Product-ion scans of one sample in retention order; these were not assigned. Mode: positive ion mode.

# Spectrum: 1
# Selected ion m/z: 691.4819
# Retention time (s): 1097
mass       Intensity
691.488    1.00
689.543    0.13
689.444    0.12
687.582    0.08
687.504    0.10
677.193    0.08
672.034    0.09
641.422    0.08
640.550    0.08
637.536    0.09
589.652    0.08
533.328    0.11
511.348    0.08
503.292    0.08
445.879    0.08
376.338    0.09
356.069    0.08
339.328    0.10
301.214    0.08
281.054    0.08
269.144    0.11
237.990    0.09
217.108    0.15
167.043    0.09
139.145    0.11
129.981    0.09
109.060    0.08
108.081    0.10

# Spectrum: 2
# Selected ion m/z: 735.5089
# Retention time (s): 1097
mass       Intensity
733.551    1.00
732.576    0.65
731.554    0.45
731.114    0.53
719.466    0.55
711.762    0.58
708.987    0.44
700.928    0.50
667.763    0.55
656.460    0.43
592.523    0.43
585.575    0.55
566.946    0.46
544.189    0.47
530.211    0.47
500.919    0.46
493.795    0.43
488.832    0.60
469.919    0.48
461.073    0.56
441.295    0.61
355.847    0.43
275.218    0.47
269.062    0.49
214.964    0.44
211.120    0.59
201.107    0.47
175.134    0.46

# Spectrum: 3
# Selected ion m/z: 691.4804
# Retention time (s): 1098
mass       Intensity
689.513    0.87
689.195    0.60
688.494    1.00
687.576    0.59
687.501    0.66
657.919    0.77
656.333    0.62
634.394    0.69
557.963    0.60
509.073    0.62
492.288    0.65
450.104    0.62
441.297    0.69
385.236    0.68
384.397    0.60
383.336    0.72
376.971    0.69
301.144    0.59
298.030    0.57
266.973    0.60
265.178    0.62
228.961    0.57
217.096    0.59
163.143    0.63
162.993    0.59
158.985    0.56
142.815    0.84
133.944    0.79

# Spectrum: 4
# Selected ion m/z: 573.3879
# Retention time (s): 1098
mass       Intensity
571.590    0.57
571.295    0.57
570.358    0.57
570.316    1.00
559.472    0.51
557.404    0.59
554.466    0.78
550.288    0.76
533.433    0.57
514.662    0.66
489.162    0.60
485.348    0.59
451.355    0.51
442.188    0.62
438.133    0.79
422.166    0.62
362.854    0.63
305.154    0.69
301.203    0.56
301.131    0.78
294.929    0.53
217.187    0.57
215.182    0.54
158.013    0.54
145.158    0.87
119.083    0.68
97.066     0.66

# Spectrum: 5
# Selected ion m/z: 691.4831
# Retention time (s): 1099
mass       Intensity
689.525    1.00
687.576    0.45
676.375    0.40
657.411    0.46
651.812    0.46
645.435    0.43
628.801    0.38
599.518    0.38
571.919    0.42
564.976    0.38
551.500    0.61
533.337    0.38
495.296    0.42
461.300    0.38
441.280    0.54
421.231    0.45
415.247    0.42
402.134    0.42
371.258    0.47
358.345    0.44
329.143    0.41
294.187    0.39
293.178    0.61
267.836    0.48
244.158    0.58
221.144    0.40
210.146    0.38
107.969    0.38

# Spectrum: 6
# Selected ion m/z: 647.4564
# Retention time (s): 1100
mass       Intensity
645.554    0.36
645.491    0.32
645.412    0.54
644.550    0.42
644.515    0.41
644.376    0.37
617.344    0.39
611.350    0.45
602.431    0.35
599.611    0.34
583.996    0.33
577.362    0.35
531.036    0.34
530.302    0.31
467.054    0.38
459.007    0.48
457.316    0.31
453.722    0.39
405.334    0.41
345.216    0.35
255.130    0.30
233.181    0.34
217.100    1.00
205.098    0.37
181.961    0.40
162.995    0.32
149.015    0.34
145.931    0.40

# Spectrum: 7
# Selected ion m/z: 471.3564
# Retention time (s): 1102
mass       Intensity
471.360    1.00
469.384    0.10
469.309    0.19
469.268    0.19
469.091    0.08
461.474    0.15
437.166    0.10
427.993    0.09
425.323    0.07
404.219    0.08
401.239    0.08
385.184    0.08
359.860    0.08
352.165    0.09
349.362    0.08
337.156    0.08
316.289    0.07
315.203    0.07
313.196    0.08
285.327    0.08
268.099    0.08
265.959    0.10
226.941    0.07
191.052    0.07
188.101    0.13
160.999    0.11
154.054    0.08
133.084    0.11

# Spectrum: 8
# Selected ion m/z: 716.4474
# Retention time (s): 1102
mass       Intensity
716.457    1.00
714.485    0.16
713.952    0.15
713.612    0.11
649.470    0.12
648.958    0.10
623.724    0.10
621.458    0.10
600.473    0.13
566.518    0.10
458.230    0.10
455.295    0.10
441.302    0.22
401.937    0.14
397.905    0.09
359.219    0.11
335.175    0.09
328.284    0.11
326.156    0.10
322.210    0.14
301.146    0.16
279.164    0.13
278.892    0.09
265.018    0.09
235.139    0.09
137.093    0.10
131.080    0.09
124.082    0.11

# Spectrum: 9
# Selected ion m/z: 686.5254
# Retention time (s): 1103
mass       Intensity
686.533    1.00
684.623    0.61
670.970    0.42
670.496    0.71
628.441    0.55
619.496    0.67
617.398    0.46
586.470    0.50
546.689    0.45
520.902    0.57
436.289    0.45
384.240    0.43
377.222    0.41
371.166    0.43
371.104    0.42
367.719    0.57
363.035    0.44
283.189    0.51
275.109    0.57
272.119    0.45
267.119    0.50
259.170    0.43
224.149    0.43
199.125    0.44
177.109    0.42
158.956    0.58
155.958    0.46
135.121    0.47

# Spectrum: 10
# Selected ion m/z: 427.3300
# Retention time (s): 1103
mass       Intensity
425.354    1.00
425.290    0.36
424.886    0.35
424.311    0.33
385.259    0.32
385.176    0.66
371.166    0.31
364.174    0.44
344.994    0.33
305.710    0.36
291.979    0.32
267.992    0.39
260.235    0.39
238.979    0.45
51.968     0.41

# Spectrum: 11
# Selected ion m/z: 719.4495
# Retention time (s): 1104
mass       Intensity
717.582    0.10
717.459    0.41
716.960    1.00
716.756    0.10
716.459    0.65
715.540    0.14
677.928    0.09
647.480    0.18
495.280    0.11
494.799    0.09
441.293    0.16
440.736    0.08
417.236    0.08
395.013    0.08
307.093    0.10
278.251    0.09
277.789    0.10
250.941    0.10
243.139    0.10
237.152    0.09
219.053    0.09
193.096    0.12
191.148    0.09
177.160    0.10
175.149    0.10
172.115    0.12
151.104    0.09
93.065     0.10

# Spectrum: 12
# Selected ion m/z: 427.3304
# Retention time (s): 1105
mass       Intensity
425.363    1.00
425.262    0.39
422.956    0.37
422.752    0.54
408.063    0.44
407.010    0.42
392.734    0.42
385.185    0.36
371.293    0.44
367.216    0.32
353.228    0.37
346.130    0.37
344.894    0.46
343.975    0.38
340.007    0.36
331.266    0.38
294.088    0.36
273.145    0.41
271.110    0.43
259.979    0.45
257.871    0.40
251.878    0.40
221.150    0.43
202.128    0.44
52.022     0.40

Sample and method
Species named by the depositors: Microbial and fungal isolates from lichen
Mass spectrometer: maXis
Material: agar culture extract
Dataset: Lichen isolates
Repository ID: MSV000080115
